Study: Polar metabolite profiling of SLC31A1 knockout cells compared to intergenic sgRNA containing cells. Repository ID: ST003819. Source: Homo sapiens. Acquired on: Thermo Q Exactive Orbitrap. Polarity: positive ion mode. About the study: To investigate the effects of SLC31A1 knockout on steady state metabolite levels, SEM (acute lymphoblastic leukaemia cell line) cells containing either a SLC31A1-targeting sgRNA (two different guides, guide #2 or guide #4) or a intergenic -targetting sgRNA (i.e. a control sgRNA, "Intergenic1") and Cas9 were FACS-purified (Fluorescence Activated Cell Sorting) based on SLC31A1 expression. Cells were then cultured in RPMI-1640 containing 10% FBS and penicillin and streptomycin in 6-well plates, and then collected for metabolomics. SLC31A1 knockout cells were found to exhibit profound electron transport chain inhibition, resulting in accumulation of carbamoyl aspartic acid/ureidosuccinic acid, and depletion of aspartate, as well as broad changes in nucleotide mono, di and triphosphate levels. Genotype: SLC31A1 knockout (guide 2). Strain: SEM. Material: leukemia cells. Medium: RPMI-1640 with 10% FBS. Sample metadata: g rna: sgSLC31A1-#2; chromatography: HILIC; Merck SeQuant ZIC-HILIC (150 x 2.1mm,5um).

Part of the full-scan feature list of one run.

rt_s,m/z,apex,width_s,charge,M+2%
152,173.136,4.0e5,15,-,-
152,147.080,2.0e5,96,-,-
152,227.128,1.4e5,35,-,-
152,85.039,1.0e5,20,-,-
154,256.081,6.8e5,12,-,-
154,239.055,4.8e5,12,-,-
154,202.144,1.8e5,20,-,-
155,261.037,1.1e5,9,-,-
155,273.130,1.1e5,20,-,-
155,212.128,1.0e5,36,-,-
156,157.072,2.4e5,20,-,-
156,241.104,1.9e5,29,-,-
156,171.185,1.3e5,41,-,-
156,280.165,1.3e5,43,-,-
157,165.048,1.9e5,13,-,-
157,227.055,1.7e5,14,-,-
157,116.016,1.5e5,13,-,-
157,127.050,1.4e5,13,-,-
158,208.016,1.1e6,15,1,32
158,85.076,6.9e5,3,-,-
158,119.081,2.5e5,5,-,-
158,187.083,1.4e5,28,-,-
158,459.029,1.2e5,27,-,-
158,569.010,9.6e4,12,-,-
159,168.123,9.0e5,10,-,-
159,89.060,5.0e5,12,-,-
159,299.951,1.9e5,14,-,-
159,110.060,1.7e5,19,-,-
159,413.079,1.1e5,24,-,-
161,130.086,5.5e5,16,-,-
161,182.045,3.5e5,17,-,-
161,397.155,2.8e5,20,-,-
161,170.045,2.1e5,14,-,-
161,212.105,1.2e5,12,-,-
161,144.102,1.1e5,59,-,-
161,462.966,1.0e5,37,-,-
161,185.044,9.5e4,17,-,-
162,194.081,3.8e5,15,-,-
162,229.154,2.1e5,37,-,-
162,257.149,2.1e5,136,-,-
162,304.299,2.0e5,41,-,-
162,260.185,1.6e5,22,-,-
162,120.081,1.3e5,22,-,-
163,198.076,1.0e6,10,1,-
163,437.046,6.0e5,22,1,-
163,140.034,2.2e5,13,-,-
163,188.128,1.8e5,19,-,-
163,310.112,1.6e5,12,-,-
163,469.201,1.1e5,34,-,-
163,223.096,9.9e4,15,-,-
163,331.002,9.7e4,72,-,-
164,187.060,8.3e5,14,1,-
164,501.228,1.6e5,44,-,-
164,243.050,9.5e4,22,-,-
165,85.076,5.6e5,5,-,-
165,298.096,5.1e5,15,-,-
165,568.991,3.6e5,24,1,-
165,142.086,2.5e5,84,-,-
165,523.209,1.4e5,37,-,-
165,213.123,1.2e5,42,-,-
165,155.070,1.2e5,26,-,-
165,197.092,1.1e5,56,-,-
165,125.090,1.0e5,16,-,-
165,221.092,9.5e4,9,-,-
166,73.076,6.8e5,5,-,-
166,112.087,6.3e5,5,-,-
166,100.076,6.1e5,48,-,-
166,101.071,5.5e5,5,-,-
166,98.071,5.5e5,5,-,-
166,97.076,3.8e5,5,-,-
166,137.082,3.3e5,8,-,-
166,131.081,1.9e5,10,-,-
166,366.075,1.3e5,27,-,-
166,184.133,1.2e5,28,-,-
166,117.066,1.0e5,20,-,-
166,185.128,9.9e4,24,-,-
166,191.093,9.7e4,13,-,-
168,111.055,3.2e5,10,-,-
168,178.050,2.6e5,13,-,-
168,284.934,1.8e5,61,-,-
168,133.028,1.3e5,13,-,-
168,140.107,1.1e5,33,-,-
168,395.036,1.1e5,19,-,-
169,243.134,1.7e5,22,-,-
169,446.992,1.0e5,26,-,-
170,169.097,5.9e5,14,-,-
170,96.044,2.1e5,12,-,-
170,218.048,1.3e5,13,-,-
170,291.141,1.1e5,16,-,-
170,160.097,9.5e4,116,-,-
171,217.107,3.1e5,24,-,-
172,395.139,2.7e5,15,-,-
172,157.050,2.1e5,23,-,-
172,314.179,1.0e5,72,-,-
172,131.118,9.9e4,19,-,-
173,208.154,7.2e5,13,-,-
173,139.039,1.3e5,26,-,-
175,158.117,6.7e5,13,-,-
175,85.076,5.7e5,5,-,-
175,157.061,3.4e5,14,-,-
175,86.096,1.8e5,49,-,-
175,229.104,1.6e5,27,-,-
175,373.157,1.0e5,16,-,-
176,170.081,4.7e5,10,-,-
176,399.170,2.4e5,42,-,-
177,184.097,2.8e5,12,-,-
177,265.070,1.3e5,13,-,-
177,181.061,1.1e5,37,-,-
177,448.992,1.0e5,19,-,-
177,284.294,1.0e5,43,-,-
178,137.071,8.9e5,15,-,-
178,268.960,8.6e5,59,-,-
178,196.060,8.2e5,28,1,-
178,192.069,5.7e5,14,-,-
178,194.117,5.1e5,121,-,-
178,163.039,4.3e5,12,-,-
178,181.049,3.3e5,10,-,-
178,180.065,3.0e5,20,-,-
178,313.136,3.0e5,22,-,-
178,761.991,2.4e5,20,1,-
178,169.049,2.3e5,13,-,-
178,79.021,2.0e5,8,-,-
178,282.206,1.7e5,26,-,-
178,178.071,1.5e5,10,-,-
178,537.020,1.3e5,37,-,-
178,212.055,1.2e5,13,-,-
178,212.105,1.2e5,13,-,-
178,219.026,1.1e5,7,-,-
178,343.146,1.0e5,35,-,-
179,134.081,3.7e5,14,-,-
179,150.055,2.4e5,13,-,-
179,409.015,2.3e5,16,-,-
179,140.071,1.4e5,23,-,-
179,371.091,1.4e5,16,-,-
179,150.058,1.4e5,14,-,-
179,251.016,1.1e5,12,-,-
179,236.072,1.0e5,57,-,-
179,412.992,1.0e5,13,-,-
179,124.039,9.9e4,67,-,-
179,229.034,9.7e4,10,-,-
180,144.066,6.7e5,14,-,-
180,430.997,1.9e5,19,-,-
180,212.084,1.8e5,63,-,-
180,601.265,1.7e5,33,-,-
180,227.055,1.7e5,22,-,-
180,541.234,1.3e5,31,-,-
180,514.931,1.1e5,56,-,-
180,480.047,9.6e4,21,-,-
182,250.051,4.1e5,66,-,-
182,159.076,2.0e5,14,-,-
182,471.203,1.3e5,45,-,-
182,259.115,1.3e5,21,-,-
182,166.071,1.2e5,66,-,-
182,313.123,1.1e5,13,-,-
182,231.123,1.0e5,22,-,-
183,86.060,4.5e5,115,-,-
183,90.055,2.3e5,22,-,-
184,242.066,4.1e5,14,-,-
184,137.023,2.5e5,12,-,-
184,235.080,2.0e5,55,-,-
184,455.178,1.7e5,30,-,-
184,158.081,1.6e5,56,-,-
184,218.081,1.6e5,17,-,-
184,146.165,1.4e5,57,-,-
184,179.034,1.0e5,10,-,-
184,281.113,1.0e5,13,-,-
185,246.170,1.1e6,16,1,-
185,120.065,9.7e5,91,-,-
185,224.055,3.3e5,14,-,-
185,184.060,3.2e5,20,-,-
185,256.968,9.8e4,16,-,-
185,513.227,9.6e4,19,-,-
186,97.040,5.4e5,8,-,-
186,215.139,1.3e5,19,-,-
186,213.094,1.1e5,130,-,-
187,189.066,4.3e5,14,-,-
187,179.103,2.8e5,12,-,-
189,98.071,1.1e6,5,-,-
189,101.071,9.8e5,5,-,-
189,167.093,9.3e5,9,-,-
189,151.098,9.2e5,5,-,-
189,170.092,8.9e5,6,-,-
189,97.076,8.6e5,7,-,-
189,141.066,8.4e5,16,-,-
189,179.093,8.1e5,5,-,-
189,154.097,7.5e5,5,-,-
189,166.097,7.3e5,6,-,-
189,126.066,6.9e5,5,-,-
189,152.082,6.1e5,5,-,-
189,163.098,5.9e5,6,-,-
189,138.066,5.8e5,5,-,-
189,110.071,5.8e5,5,-,-
189,149.082,5.6e5,5,-,-
189,102.066,5.6e5,5,-,-
189,175.098,5.3e5,5,-,-
189,122.071,5.1e5,5,-,-
189,156.077,5.1e5,5,-,-
189,191.093,4.7e5,6,-,-
189,85.076,4.7e5,5,-,-
189,125.082,4.3e5,5,-,-
